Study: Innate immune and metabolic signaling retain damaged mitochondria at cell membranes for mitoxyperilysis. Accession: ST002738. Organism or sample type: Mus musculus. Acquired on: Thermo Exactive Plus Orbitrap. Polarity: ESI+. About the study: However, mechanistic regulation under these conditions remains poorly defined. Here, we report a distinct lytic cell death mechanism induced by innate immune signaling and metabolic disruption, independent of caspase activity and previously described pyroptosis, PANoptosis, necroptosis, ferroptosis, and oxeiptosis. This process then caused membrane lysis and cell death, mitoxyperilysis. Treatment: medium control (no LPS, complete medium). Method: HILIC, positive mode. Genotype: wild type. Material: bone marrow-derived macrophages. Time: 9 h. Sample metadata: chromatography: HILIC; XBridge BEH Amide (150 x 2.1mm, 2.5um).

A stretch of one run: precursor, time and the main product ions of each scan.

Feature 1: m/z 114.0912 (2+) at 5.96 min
strong (>30%): 114.0914
medium (5-30%): 72.0808 86.0600
weak (<5%): 55.0546 58.0654 69.0700 70.0652 71.0686 74.0475 79.0542 86.0964 96.0808 97.0648 97.0842

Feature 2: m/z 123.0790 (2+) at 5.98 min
strong (>30%): 82.0526
medium (5-30%): 80.0495 96.0443 123.0791
weak (<5%): 106.0287

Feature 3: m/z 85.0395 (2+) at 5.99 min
strong (>30%): 85.0397
weak (<5%): 85.0760

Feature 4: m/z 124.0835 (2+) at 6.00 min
strong (>30%): 124.0870
medium (5-30%): 83.0604
weak (<5%): 82.0525 83.0240 83.0559

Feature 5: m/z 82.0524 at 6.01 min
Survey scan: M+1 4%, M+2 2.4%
strong (>30%): 55.0375 82.0525
medium (5-30%): 54.0341 67.0292

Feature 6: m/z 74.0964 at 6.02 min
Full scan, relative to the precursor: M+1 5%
strong (>30%): 74.0965
weak (<5%): 74.0601

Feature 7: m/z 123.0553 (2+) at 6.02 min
strong (>30%): 82.0526 123.0553
medium (5-30%): 80.0495
weak (<5%): 96.0443

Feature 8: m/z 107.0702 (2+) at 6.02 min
strong (>30%): 66.0340
medium (5-30%): 89.0597
weak (<5%): 56.0498 79.0542 80.0495 91.0542

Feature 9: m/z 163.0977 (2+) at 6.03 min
strong (>30%): 54.0342 81.0447 122.0713 163.0979
medium (5-30%): 55.0546 57.0702 82.0526 89.0597
weak (<5%): 83.0856 101.0961 107.0704 123.0791 136.0872 140.0819

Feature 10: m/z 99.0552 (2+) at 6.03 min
strong (>30%): 58.0290 99.0553
medium (5-30%): 56.0498 57.0450 58.0654 72.0444 82.0481 82.0651
weak (<5%): 55.0375 58.0529 71.0493 71.0604 81.0699 82.0418

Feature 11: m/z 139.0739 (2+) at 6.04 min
strong (>30%): 97.0761 98.0475
medium (5-30%): 56.0498 57.0212 57.0450 58.0290 68.9972 70.0652 96.0808 98.0964 111.0077 111.0917 122.0963 139.0744

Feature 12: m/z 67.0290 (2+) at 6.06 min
strong (>30%): 67.0292
weak (<5%): 65.0388

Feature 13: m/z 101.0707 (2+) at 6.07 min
strong (>30%): 57.0702 59.0607
medium (5-30%): 55.0546 60.0447 101.0710
weak (<5%): 56.0498 58.0290 84.0683

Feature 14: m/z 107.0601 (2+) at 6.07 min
strong (>30%): 66.0340
medium (5-30%): 89.0597 107.0604
weak (<5%): 56.0498 79.0542 91.0543

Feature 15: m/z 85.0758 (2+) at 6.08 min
strong (>30%): 68.0497 85.0760

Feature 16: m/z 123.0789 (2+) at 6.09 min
strong (>30%): 80.0495 82.0526
medium (5-30%): 75.2682 78.0339 96.0444 106.0288
weak (<5%): 123.0793

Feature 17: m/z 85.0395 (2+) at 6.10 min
strong (>30%): 85.0397
weak (<5%): 68.0496

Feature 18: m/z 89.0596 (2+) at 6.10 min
strong (>30%): 89.0596
medium (5-30%): 72.0444
weak (<5%): 53.7017 55.0045 55.9206 58.1081 59.9906 60.6458 61.4531 67.4135 71.0685 78.0754 94.4380 104.4602

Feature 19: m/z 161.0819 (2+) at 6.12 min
strong (>30%): 68.0496 79.0291 93.0448 120.0557 121.0635 161.0822
medium (5-30%): 54.0342 67.0292 95.0604 96.0444 111.0554 119.0605 134.0713 135.0666

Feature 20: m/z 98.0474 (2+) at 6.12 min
strong (>30%): 57.0450 81.0447
medium (5-30%): 54.0342 56.0372 57.0212 71.0604 98.0475
weak (<5%): 56.0498 70.0652

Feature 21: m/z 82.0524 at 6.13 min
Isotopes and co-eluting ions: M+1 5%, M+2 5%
strong (>30%): 54.0341 55.0375 82.0525
medium (5-30%): 67.0292

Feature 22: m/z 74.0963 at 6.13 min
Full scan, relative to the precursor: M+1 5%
strong (>30%): 74.0964
weak (<5%): 74.0601

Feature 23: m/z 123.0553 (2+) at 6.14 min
strong (>30%): 82.0526 123.0553
medium (5-30%): 80.0495
weak (<5%): 96.0444

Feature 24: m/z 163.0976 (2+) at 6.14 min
strong (>30%): 54.0342 81.0448 122.0713 163.0979
medium (5-30%): 57.0702 89.0597
weak (<5%): 55.0545 82.0526 101.0961 107.0704 122.0476 136.0870 140.0819

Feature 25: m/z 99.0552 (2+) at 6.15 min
strong (>30%): 58.0291 99.0553
medium (5-30%): 56.0498 57.0450 58.0654 72.0444 82.0481 82.0652
weak (<5%): 57.0576 58.0528 71.0492 71.0604 81.0699 82.0417

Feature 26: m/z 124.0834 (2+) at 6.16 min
strong (>30%): 124.0870
medium (5-30%): 83.0604
weak (<5%): 82.0525 83.0240 83.0560

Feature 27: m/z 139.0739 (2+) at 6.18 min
strong (>30%): 97.0761 98.0475 98.0964 111.0917
medium (5-30%): 57.0212 58.0291 68.9972 70.0652 96.0808 98.0713 110.0840 111.0077 124.0995 139.0743

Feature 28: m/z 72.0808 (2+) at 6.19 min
strong (>30%): 72.0808
medium (5-30%): 55.0546
weak (<5%): 55.0420 57.0576

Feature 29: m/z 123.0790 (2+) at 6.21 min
strong (>30%): 80.0495 82.0526
medium (5-30%): 96.0444
weak (<5%): 78.0339 106.0288 123.0789

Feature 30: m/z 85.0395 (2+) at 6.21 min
strong (>30%): 85.0397
weak (<5%): 68.0496

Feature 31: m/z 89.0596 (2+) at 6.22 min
strong (>30%): 89.0597
medium (5-30%): 72.0444
weak (<5%): 50.9814 51.3317 58.6525 59.3641 65.6074 70.5903 71.0686 76.8267 85.2428 92.8343 95.0444 103.3701

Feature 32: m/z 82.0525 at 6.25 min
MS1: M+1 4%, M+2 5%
strong (>30%): 55.0375 82.0526
medium (5-30%): 54.0342 65.9615 68.0770

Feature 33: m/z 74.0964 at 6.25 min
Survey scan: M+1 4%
strong (>30%): 74.0964
weak (<5%): 74.0600

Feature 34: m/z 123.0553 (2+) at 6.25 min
strong (>30%): 123.0552
medium (5-30%): 80.0494 82.0525
weak (<5%): 78.0338 96.0443 106.0287

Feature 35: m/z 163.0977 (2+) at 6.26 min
strong (>30%): 54.0342 81.0447 122.0713 163.0978
medium (5-30%): 57.0702 89.0597 136.0871 140.0818
weak (<5%): 55.0545 95.0604 123.0790

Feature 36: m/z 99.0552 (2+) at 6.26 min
strong (>30%): 58.0290 99.0553
medium (5-30%): 56.0498 57.0450 58.0654 72.0444 82.0481 82.0651
weak (<5%): 54.0341 55.0375 57.0576 58.0529 71.0604 81.0699

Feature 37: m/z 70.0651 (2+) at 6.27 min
strong (>30%): 70.0652
medium (5-30%): 68.0496
weak (<5%): 53.0025 53.0389 55.0420

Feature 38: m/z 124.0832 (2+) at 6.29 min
strong (>30%): 124.0869
weak (<5%): 82.0525 83.0239 83.0559 83.0603

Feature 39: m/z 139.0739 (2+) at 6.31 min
strong (>30%): 97.0760 98.0475 98.0964 111.0917
medium (5-30%): 57.0212 68.9972 70.0652 81.0698 96.0807 110.0838 111.0076 122.0964 124.0995 139.0746

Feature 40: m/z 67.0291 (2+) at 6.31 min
strong (>30%): 67.0292
weak (<5%): 67.0544

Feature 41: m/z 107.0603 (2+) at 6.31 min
strong (>30%): 66.0340 89.0597
medium (5-30%): 79.0542 91.0543 107.0604
weak (<5%): 80.0494

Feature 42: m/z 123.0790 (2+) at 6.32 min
strong (>30%): 82.0526
medium (5-30%): 80.0495
weak (<5%): 96.0444 123.0790

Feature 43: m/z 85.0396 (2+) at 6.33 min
strong (>30%): 85.0396
weak (<5%): 68.0495

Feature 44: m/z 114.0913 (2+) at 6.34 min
strong (>30%): 114.0914
medium (5-30%): 72.0808
weak (<5%): 55.0546 58.0654 69.0700 70.0652 71.0685 74.0475 79.0542 86.0600 86.0964 96.0808 97.0648 97.0842

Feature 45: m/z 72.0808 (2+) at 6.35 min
strong (>30%): 72.0808
medium (5-30%): 55.0546
weak (<5%): 56.0498 57.0576

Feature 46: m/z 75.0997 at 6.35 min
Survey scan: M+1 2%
strong (>30%): 75.0998
weak (<5%): 57.0451 58.0290

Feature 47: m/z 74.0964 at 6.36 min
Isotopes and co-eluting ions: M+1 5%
strong (>30%): 74.0964
weak (<5%): 74.0601

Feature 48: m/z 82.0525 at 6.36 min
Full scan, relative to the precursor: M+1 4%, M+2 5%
strong (>30%): 53.0698 56.9749 60.9981 75.0444 76.0333

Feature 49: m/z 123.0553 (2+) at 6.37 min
strong (>30%): 123.0553
medium (5-30%): 80.0495 82.0526
weak (<5%): 78.0339 96.0444 106.0287

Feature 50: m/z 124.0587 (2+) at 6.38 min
strong (>30%): 124.0587
medium (5-30%): 81.0528 82.0526 83.0239 83.0559 83.0603

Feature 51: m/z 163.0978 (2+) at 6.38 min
strong (>30%): 54.0342 81.0447 122.0713 163.0979
medium (5-30%): 55.0546 57.0702 89.0596
weak (<5%): 82.0525 83.0856 95.0602 101.0961 107.0703 123.0792 136.0871

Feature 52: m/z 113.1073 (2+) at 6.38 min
strong (>30%): 70.0652 96.0808 113.1073
medium (5-30%): 56.0498 58.0654 83.0604
weak (<5%): 53.0389 54.0342 68.0496 72.0808 79.0543 81.0573

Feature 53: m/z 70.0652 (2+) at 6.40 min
strong (>30%): 70.0652
medium (5-30%): 68.0496
weak (<5%): 53.0390 55.0420

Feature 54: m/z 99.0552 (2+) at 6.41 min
strong (>30%): 58.0290 99.0553
medium (5-30%): 56.0498 57.0451 58.0654 71.0605 72.0445 82.0481 82.0652
weak (<5%): 54.0341 55.0375 58.0529 79.0542 81.0699

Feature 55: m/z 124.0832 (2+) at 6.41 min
strong (>30%): 124.0870
medium (5-30%): 83.0603
weak (<5%): 73.8180 82.0525 83.0240 83.0560

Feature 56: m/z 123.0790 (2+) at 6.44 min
strong (>30%): 82.0526
medium (5-30%): 80.0495
weak (<5%): 96.0444 123.0790

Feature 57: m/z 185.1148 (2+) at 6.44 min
strong (>30%): 185.1149
medium (5-30%): 72.0809 114.0913 141.1387
weak (<5%): 58.0654 91.6214 91.6239 97.0761 98.0964 103.1397 112.0995 141.0261 168.1384 186.9629

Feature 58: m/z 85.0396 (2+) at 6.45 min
strong (>30%): 85.0397
weak (<5%): 52.6583 54.4871 57.0450 58.9860 63.2692 68.0496 68.4383 70.2709 82.3092 89.0681 94.1456 97.7096 104.0464

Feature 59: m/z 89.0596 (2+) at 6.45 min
strong (>30%): 89.0597
medium (5-30%): 71.0686 72.0445
weak (<5%): 51.6094 52.0509 56.4037 61.8726 62.3302 71.6632 81.9097 82.7847 91.6503 99.7863 102.6898

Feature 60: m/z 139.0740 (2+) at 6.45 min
strong (>30%): 97.0761 98.0475 98.0965 111.0917
medium (5-30%): 57.0212 58.0290 70.0652 81.0699 84.0808 96.0808 110.0839 122.0964 124.0995 139.0745

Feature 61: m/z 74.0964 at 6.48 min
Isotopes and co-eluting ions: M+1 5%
strong (>30%): 74.0964
weak (<5%): 74.0600

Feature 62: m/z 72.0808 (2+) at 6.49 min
strong (>30%): 72.0808
medium (5-30%): 55.0546
weak (<5%): 55.0420 57.0576

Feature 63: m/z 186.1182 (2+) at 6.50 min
strong (>30%): 186.1184
medium (5-30%): 72.0809 98.0964 141.1387 142.1421
weak (<5%): 70.0652 71.0686 86.0600 99.0996 112.0995 114.0916 123.4006 159.0666 178.6658

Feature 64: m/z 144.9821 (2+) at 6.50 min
strong (>30%): 121.9662
medium (5-30%): 57.0702 62.9293 89.0597 100.1121
weak (<5%): 58.0654 103.9555

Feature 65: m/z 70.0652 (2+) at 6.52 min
strong (>30%): 70.0652
medium (5-30%): 55.0420 68.0496
weak (<5%): 53.0026 53.0390

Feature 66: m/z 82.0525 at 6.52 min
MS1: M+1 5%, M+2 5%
strong (>30%): 55.0374 56.9351 70.0112 82.0526

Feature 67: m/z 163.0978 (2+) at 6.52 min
strong (>30%): 54.0342 81.0447 122.0713
medium (5-30%): 57.0702 82.0525 89.0597 140.0820 163.0978
weak (<5%): 55.0545 123.0791 136.0869

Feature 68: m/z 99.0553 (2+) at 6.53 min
strong (>30%): 58.0290 99.0553
medium (5-30%): 56.0498 57.0450 58.0654 72.0444 82.0481 82.0651
weak (<5%): 55.0375 58.0528 71.0492 71.0604 81.0699 82.0417

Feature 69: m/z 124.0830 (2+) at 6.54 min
strong (>30%): 83.0603
medium (5-30%): 82.0525 83.0240 83.0558

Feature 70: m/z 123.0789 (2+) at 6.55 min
strong (>30%): 82.0526
medium (5-30%): 80.0495
weak (<5%): 96.0444 123.0790

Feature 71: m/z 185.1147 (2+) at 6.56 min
strong (>30%): 185.1149
medium (5-30%): 72.0808 114.0913 141.1386
weak (<5%): 58.0654 70.0652 85.6343 91.6224 108.6567 112.0994 120.8926 142.1229 163.7919 168.1383

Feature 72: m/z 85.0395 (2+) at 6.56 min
strong (>30%): 85.0396
weak (<5%): 68.0496

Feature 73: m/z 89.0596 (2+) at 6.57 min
strong (>30%): 89.0597
medium (5-30%): 71.0684 72.0444
weak (<5%): 51.2498 54.9486 59.7382 61.2793 64.6431 69.2499 72.3156 79.9714 80.5018 84.9022 97.0889

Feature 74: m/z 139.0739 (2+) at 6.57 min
strong (>30%): 97.0760 98.0475 98.0964 111.0917
medium (5-30%): 57.0212 58.0290 68.9972 70.0652 81.0699 96.0807 110.0839 122.0964 124.0995 139.0744

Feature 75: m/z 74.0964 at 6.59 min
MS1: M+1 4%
strong (>30%): 74.0964
weak (<5%): 74.0600

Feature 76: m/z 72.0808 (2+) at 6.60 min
strong (>30%): 72.0808
medium (5-30%): 55.0546
weak (<5%): 54.0341 55.0420 57.0576

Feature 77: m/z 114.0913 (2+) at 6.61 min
strong (>30%): 114.0913
medium (5-30%): 72.0808 86.0600
weak (<5%): 55.0546 58.0654 69.0699 70.0652 71.0685 74.0474 79.0542 86.0964 96.0807 97.0648 97.0841

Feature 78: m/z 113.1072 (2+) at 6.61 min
strong (>30%): 70.0652 96.0807 113.1073
medium (5-30%): 56.0498 58.0654 83.0603
weak (<5%): 53.0389 54.0341 72.0808 79.0542 81.0573 94.0651

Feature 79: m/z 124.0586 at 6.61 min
strong (>30%): 83.0603 124.0586
medium (5-30%): 82.0525 83.0239 83.0560

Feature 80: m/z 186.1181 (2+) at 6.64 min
strong (>30%): 186.1183
medium (5-30%): 70.0651 72.0809 141.1386 142.1420
weak (<5%): 73.0841 98.0965 112.0761 114.0913 115.0946 143.6441 150.8043 162.9928 169.1414

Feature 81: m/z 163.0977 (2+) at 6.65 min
strong (>30%): 54.0342 81.0447 122.0713 163.0979
medium (5-30%): 55.0545 57.0702 89.0596 123.0791
weak (<5%): 91.6224 95.0603 101.0961 107.0704 136.0870 140.0821

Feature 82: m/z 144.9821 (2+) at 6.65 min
strong (>30%): 121.9662
medium (5-30%): 57.0702 62.9293 89.0597 100.1121
weak (<5%): 58.0654 103.9555 144.9822

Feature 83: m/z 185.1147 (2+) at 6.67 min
strong (>30%): 185.1149
medium (5-30%): 72.0807 114.0913 141.1388
weak (<5%): 69.6251 70.0651 84.7125 92.6414 112.0999 113.6979 113.7940 140.1308 142.1231 168.1384

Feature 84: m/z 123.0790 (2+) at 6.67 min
strong (>30%): 82.0525
medium (5-30%): 80.0494 96.0443 123.0789
weak (<5%): 78.0338 106.0287

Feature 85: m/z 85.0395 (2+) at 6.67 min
strong (>30%): 85.0396
weak (<5%): 68.0496

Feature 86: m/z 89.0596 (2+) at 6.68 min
strong (>30%): 89.0597
medium (5-30%): 72.0444
weak (<5%): 50.2994 53.6064 55.2800 55.7466 57.9807 71.0685 74.6491 82.0422 108.8158 108.8291

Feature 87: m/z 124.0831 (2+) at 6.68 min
strong (>30%): 124.0870
weak (<5%): 73.8170 81.0528 82.0525 83.0240 83.0560 83.0603

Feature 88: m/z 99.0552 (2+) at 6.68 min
strong (>30%): 58.0290 99.0553
medium (5-30%): 56.0498 57.0450 58.0654 71.0604 72.0444 82.0481 82.0651
weak (<5%): 54.0341 55.0375 58.0528 81.0447 81.0699

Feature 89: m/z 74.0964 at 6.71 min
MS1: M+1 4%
strong (>30%): 74.0964
weak (<5%): 74.0600

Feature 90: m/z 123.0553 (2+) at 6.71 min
strong (>30%): 82.0525 123.0553
medium (5-30%): 80.0495
weak (<5%): 96.0444 106.0288

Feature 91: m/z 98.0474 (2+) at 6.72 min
strong (>30%): 57.0450 81.0447
medium (5-30%): 54.0342 56.0372 57.0212 98.0474
weak (<5%): 56.0498 70.0652 71.0604
